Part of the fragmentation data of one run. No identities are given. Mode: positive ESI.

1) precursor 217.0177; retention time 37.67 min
strong (>30%): 173.109 199.092
medium (5-30%): 115.002 130.022 155.143 161.201 175.170
weak (<5%): 129.072 158.107

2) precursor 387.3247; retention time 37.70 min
strong (>30%): 201.063
medium (5-30%): 217.087 218.970 327.157 369.303 370.238
weak (<5%): 187.122 202.092 253.134 341.267 387.322

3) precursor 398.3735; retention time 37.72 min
strong (>30%): 299.194 338.384 368.345 380.284 381.346
medium (5-30%): 111.153 127.969 193.232 199.066 209.175 272.192 298.357 339.140 340.378 356.295 363.379 370.246
weak (<5%): 113.069 127.094 202.985 244.166 267.142 287.193 297.092 300.187 330.269 343.322 353.278

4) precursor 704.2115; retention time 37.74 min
strong (>30%): 184.023
medium (5-30%): 225.112 373.269 394.328 422.059 429.187 430.240 431.214 446.195 447.168 563.603 572.646 605.728 619.449 643.691 644.580 646.759 669.300 685.678 686.713 696.055
weak (<5%): 375.203 588.706 590.180 617.036 627.770 633.760 675.654

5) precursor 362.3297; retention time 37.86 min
strong (>30%): 176.160 302.237 304.165 306.253 307.165 340.921 344.409 345.375
medium (5-30%): 110.903 156.077 175.169 191.068 191.803 205.012 227.198 243.047 247.309 261.174 272.175 288.253 293.121 299.174 301.263 302.945 305.312 320.283 327.106 336.042

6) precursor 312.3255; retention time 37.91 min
strong (>30%): 276.239 294.219 295.318
medium (5-30%): 129.970 182.134 200.222 210.182 211.142 227.046 236.198 249.242 254.250 266.234 268.201 270.165 284.264 296.140
weak (<5%): 95.124 109.137 154.087 157.149 169.149 207.063 233.049 241.174 252.051 277.292

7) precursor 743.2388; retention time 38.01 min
strong (>30%): 683.483
medium (5-30%): 183.979 305.029 311.211 414.127 447.284 468.292 493.034 502.285 538.690 558.415 559.594 601.412 603.574 619.518 624.619 629.696 645.567 658.232 684.588 685.404 693.453 699.438 712.124 724.829 725.737 726.448 734.862

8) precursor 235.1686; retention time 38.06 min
strong (>30%): 193.090 217.148
medium (5-30%): 95.104 123.091 130.023 131.071 133.056 134.965 136.090 153.082 171.192 175.000 179.151 207.141 207.843
weak (<5%): 97.118 109.001 147.088 199.175

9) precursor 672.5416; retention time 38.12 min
strong (>30%): 475.408 560.439
medium (5-30%): 363.228 501.498 612.688 613.602
weak (<5%): 500.481 518.508 597.582 655.565

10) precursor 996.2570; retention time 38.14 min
strong (>30%): 622.377 640.371
medium (5-30%): 340.005 621.484 910.849 979.641
weak (<5%): 594.297 856.670 898.554 911.592

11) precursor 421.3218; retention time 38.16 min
strong (>30%): 85.021 126.994 128.102 276.199 277.181 295.209 376.250 403.358
medium (5-30%): 71.079 86.002 113.089 129.071 141.067 150.997 155.082 193.163 262.094 265.277 267.311 281.240 290.115 291.114 294.267 335.849 361.359 363.175 385.375 404.377

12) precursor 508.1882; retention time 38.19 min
strong (>30%): 237.054 459.202
medium (5-30%): 458.393 489.515 490.498 491.497
weak (<5%): 311.182

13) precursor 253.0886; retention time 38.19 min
strong (>30%): 108.926 116.968 168.984 193.002 196.169
medium (5-30%): 95.085 128.953 132.962 139.112 150.956 197.239 203.015 222.937 236.202 246.304

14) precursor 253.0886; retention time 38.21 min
strong (>30%): 193.159 195.066 211.154 235.161
medium (5-30%): 95.104 132.951 141.043 150.981 165.089 175.068 177.107 179.222 207.232 217.254 236.292
weak (<5%): 111.082 128.995 147.095 155.197 169.101 180.177 189.137 197.207

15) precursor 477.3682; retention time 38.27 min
strong (>30%): 459.397 460.351
medium (5-30%): 331.227 392.247 415.320 417.255 421.348 431.452 441.518
weak (<5%): 151.197 204.147 209.014 307.140 383.282 432.365 435.474 439.194 445.653

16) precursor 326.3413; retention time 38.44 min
strong (>30%): 250.985 252.054 267.179 308.359 309.295
medium (5-30%): 88.116 97.052 139.061 154.037 166.001 167.032 170.115 171.093 175.026 187.060 221.275 226.144 234.294 241.023 242.166 263.197 266.226 268.039 270.313 280.345 284.283 298.331 299.158

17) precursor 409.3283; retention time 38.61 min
strong (>30%): 391.339
medium (5-30%): 95.106 123.080 137.040 139.054 151.133 157.002 233.274 297.033 343.311 346.119 349.305 353.279 367.283 374.416 392.277
weak (<5%): 99.023 124.995 135.110 191.232 219.159 221.130 225.153 335.404 344.293 354.304 363.371 364.656

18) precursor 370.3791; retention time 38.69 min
strong (>30%): 195.036 352.357
medium (5-30%): 116.968 128.954 268.950 300.326 310.997 329.007
weak (<5%): 106.086 282.315

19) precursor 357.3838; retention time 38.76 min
strong (>30%): 312.274
medium (5-30%): 112.973 245.241 261.230 269.042 297.259 340.414 348.376
weak (<5%): 254.041 288.163 296.166 299.252 311.238 312.956 325.248

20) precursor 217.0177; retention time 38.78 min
strong (>30%): 157.098 173.034 199.100
medium (5-30%): 144.957 151.101 175.085
weak (<5%): 158.108 202.037

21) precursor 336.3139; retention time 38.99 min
strong (>30%): 276.295 319.375
medium (5-30%): 117.018 142.139 162.181 164.095 179.151 182.150 218.198 244.288 251.070 263.325 277.246 278.070 280.275 281.192 282.296 293.153 294.353 299.201 301.358 307.282 326.864
weak (<5%): 97.058 98.107 113.055 225.050 237.235

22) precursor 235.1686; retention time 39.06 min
strong (>30%): 127.168 189.155 193.049
medium (5-30%): 97.136 113.155 133.100 139.136 147.153 151.119 165.095 175.170 176.153 177.103 193.979
weak (<5%): 171.192

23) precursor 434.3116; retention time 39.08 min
strong (>30%): 235.195 322.967 374.302 416.482 417.450
medium (5-30%): 95.108 98.980 150.011 178.219 205.118 207.033 222.026 248.179 280.264 305.162 322.005 339.385 349.201 361.315 373.352 375.369 376.339 387.277 389.403 391.177 398.325 399.356 406.434

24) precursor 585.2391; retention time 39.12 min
strong (>30%): 211.149 568.247
medium (5-30%): 340.023 472.491 566.573 567.632
weak (<5%): 475.334 576.292

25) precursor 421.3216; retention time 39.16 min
strong (>30%): 127.095 276.108 277.100 295.167 376.240 403.337
medium (5-30%): 71.055 85.044 114.030 123.095 128.065 129.094 137.084 148.895 150.070 151.113 155.022 263.194 267.289 275.287 293.099 294.296 309.263 339.085 361.329 379.262 385.362 404.403

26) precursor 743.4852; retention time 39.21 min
strong (>30%): 120.966 285.242 311.258 313.273 339.289 405.201 431.216 433.232 459.248
medium (5-30%): 184.074 195.002 333.241 361.271 684.427
weak (<5%): 127.828 132.132 214.232 238.916 307.221 335.254 335.761 390.464 425.741 469.473 470.897 658.181 672.556 699.217

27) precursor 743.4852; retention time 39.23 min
strong (>30%): 405.247 431.258 433.284 459.315
medium (5-30%): 183.945 285.291 311.365 684.680 725.710
weak (<5%): 339.309 432.074 725.095

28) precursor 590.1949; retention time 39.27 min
strong (>30%): 571.625 572.600 573.436
medium (5-30%): 189.095 219.176 296.268 317.092 369.361 399.427 447.379 485.439 503.410 505.279 529.881 546.055 582.044
weak (<5%): 161.001 194.984 199.951 305.204 390.432 478.277 488.478 513.533 531.545 532.424 546.763 555.459

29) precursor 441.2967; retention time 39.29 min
strong (>30%): 315.157 423.351
medium (5-30%): 170.973 287.247 329.304 383.421 405.495 424.404
weak (<5%): 129.010 175.044 210.128 213.175 215.205 253.229 259.253 269.331 273.201 283.244 295.146 316.309 331.334 350.375 351.679 367.437 381.175 385.370 411.868

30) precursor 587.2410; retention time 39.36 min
strong (>30%): 570.190
medium (5-30%): 211.168 212.199 342.053
weak (<5%): 213.236 474.566 568.736

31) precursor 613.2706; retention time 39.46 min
strong (>30%): 528.359 595.559 596.536
medium (5-30%): 251.306 262.154 331.226 340.169 355.049 356.080 357.272 358.288 383.338 404.165 407.438 418.227 423.419 487.558 495.407 501.449 535.544 536.708 537.432 550.709 553.338 556.450 569.386 594.656 604.856

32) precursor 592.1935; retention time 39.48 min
strong (>30%): 314.314 503.409 573.611 574.500 575.419
medium (5-30%): 157.077 279.143 281.278 346.294 378.267 379.445 398.306 420.486 434.421 455.366 459.413 460.398 462.517 505.360 509.200 515.412 529.540 530.561 531.475 532.539 549.576 557.355 582.769

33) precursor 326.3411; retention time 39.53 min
strong (>30%): 250.977 308.333
medium (5-30%): 174.951 183.109 265.175 266.254 268.105 268.912 270.287 282.059 309.290 318.229
weak (<5%): 85.114 140.073 198.095 213.147 231.115 245.217 280.319 283.215 285.119 299.695

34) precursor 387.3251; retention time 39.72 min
strong (>30%): 201.092 370.370
medium (5-30%): 173.172 202.105 219.147 331.193 351.379 369.427
weak (<5%): 243.249 255.184

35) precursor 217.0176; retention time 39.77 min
strong (>30%): 154.954 157.075 172.974 199.069
medium (5-30%): 130.085 133.045 157.862 161.137 175.001 175.955 200.024
weak (<5%): 110.889

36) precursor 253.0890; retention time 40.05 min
strong (>30%): 193.006 195.118 211.136 235.126
medium (5-30%): 151.083 165.135 177.057 199.250 207.114 236.184
weak (<5%): 97.106 109.028 125.126 138.135 140.938 156.202 173.161 189.224 193.911 244.034

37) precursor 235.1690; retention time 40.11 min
strong (>30%): 137.030 217.231
medium (5-30%): 123.006 136.099 151.178 164.103 174.926 177.050 179.040 189.152 193.031 199.146 218.176
weak (<5%): 81.079 133.033 143.015 148.024 163.084 171.199

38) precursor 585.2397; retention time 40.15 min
strong (>30%): 567.631 568.250
medium (5-30%): 211.117 299.366 339.982 527.407 565.802 566.634
weak (<5%): 255.157 313.326 356.422 377.869 419.443 445.319 461.536 475.477 500.089 516.625 525.413 526.680 529.580 539.260

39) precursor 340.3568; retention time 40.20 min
strong (>30%): 284.305
medium (5-30%): 223.020 268.248 280.316 281.220 282.220 322.291 323.327
weak (<5%): 110.012 113.088 129.924 135.916 154.106 167.118 239.149 266.286 267.322 297.280 298.308 299.327 303.296

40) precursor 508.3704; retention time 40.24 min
strong (>30%): 314.342

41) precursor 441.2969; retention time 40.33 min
strong (>30%): 315.216 423.415
medium (5-30%): 141.111 171.127 184.906 192.858 195.232 211.086 217.220 269.256 283.242 287.271 301.201 303.156 311.374 316.386 323.353 329.216 357.209 381.255 383.040 385.178 397.328 399.339 400.264 405.418 411.283 424.436

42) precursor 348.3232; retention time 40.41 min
strong (>30%): 331.405
medium (5-30%): 95.074 97.079 109.145 125.111 137.042 176.962 191.204 205.252 233.162 239.176 247.106 275.341 303.279 332.240
weak (<5%): 149.149 153.170 163.194 165.102 166.792 181.154 206.954 226.081 265.025 296.322 306.086

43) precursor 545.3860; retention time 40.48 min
strong (>30%): 485.455 527.585
medium (5-30%): 155.095 217.141 249.189 295.137 399.214 401.347 413.284 418.966 427.413 431.650 459.136 461.339 467.361 475.527 482.511 486.505 487.453 489.247 493.544 497.540 500.494 503.162 509.481 526.788 528.560 537.534

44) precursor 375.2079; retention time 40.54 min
strong (>30%): 319.162
medium (5-30%): 320.235 357.348 359.154
weak (<5%): 95.050 149.162 207.228 233.189 315.105

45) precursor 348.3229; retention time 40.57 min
strong (>30%): 139.035 230.153 270.269 291.228 302.289 303.112 316.311 330.252
medium (5-30%): 99.017 136.004 164.178 210.153 229.028 233.195 249.172 251.308 304.032 313.753 331.258

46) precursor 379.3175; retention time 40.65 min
strong (>30%): 361.331
medium (5-30%): 111.093 137.076 147.105 151.124 179.096 197.146 211.198 221.215 236.165 239.242 253.197 265.314 281.309 287.285 291.348 319.328 321.146 333.317 343.346 362.363 370.846
weak (<5%): 155.117 167.033 207.097 249.114 295.135 309.335

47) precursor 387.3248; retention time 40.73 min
strong (>30%): 201.080
medium (5-30%): 173.079 202.028 217.170 219.126 369.344
weak (<5%): 327.258

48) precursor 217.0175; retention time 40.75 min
strong (>30%): 155.063 157.043 173.101 199.114
medium (5-30%): 111.025 175.128
weak (<5%): 157.929 161.092

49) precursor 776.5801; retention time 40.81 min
strong (>30%): 183.939 758.636
medium (5-30%): 577.553 591.584 614.511
weak (<5%): 392.343 691.595 759.651

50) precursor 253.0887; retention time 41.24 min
strong (>30%): 59.047 193.002 195.132 207.221 211.075 235.218
medium (5-30%): 165.154 169.048 174.839 177.020 178.036 197.089 217.187
weak (<5%): 113.066 115.110 123.025 129.124 146.940 163.036 179.189 181.134 224.851

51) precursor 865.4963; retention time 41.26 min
strong (>30%): 463.268 509.285
medium (5-30%): 464.353 510.334 847.598
weak (<5%): 481.367 527.267

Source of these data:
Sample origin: Homo sapiens
Instrument: LTQ Orbitrap Velos
Treatment: mock infection
Method: lipidomics, positive mode
Material: Calu-3 2B4 cells
Time: 0 hours
Title: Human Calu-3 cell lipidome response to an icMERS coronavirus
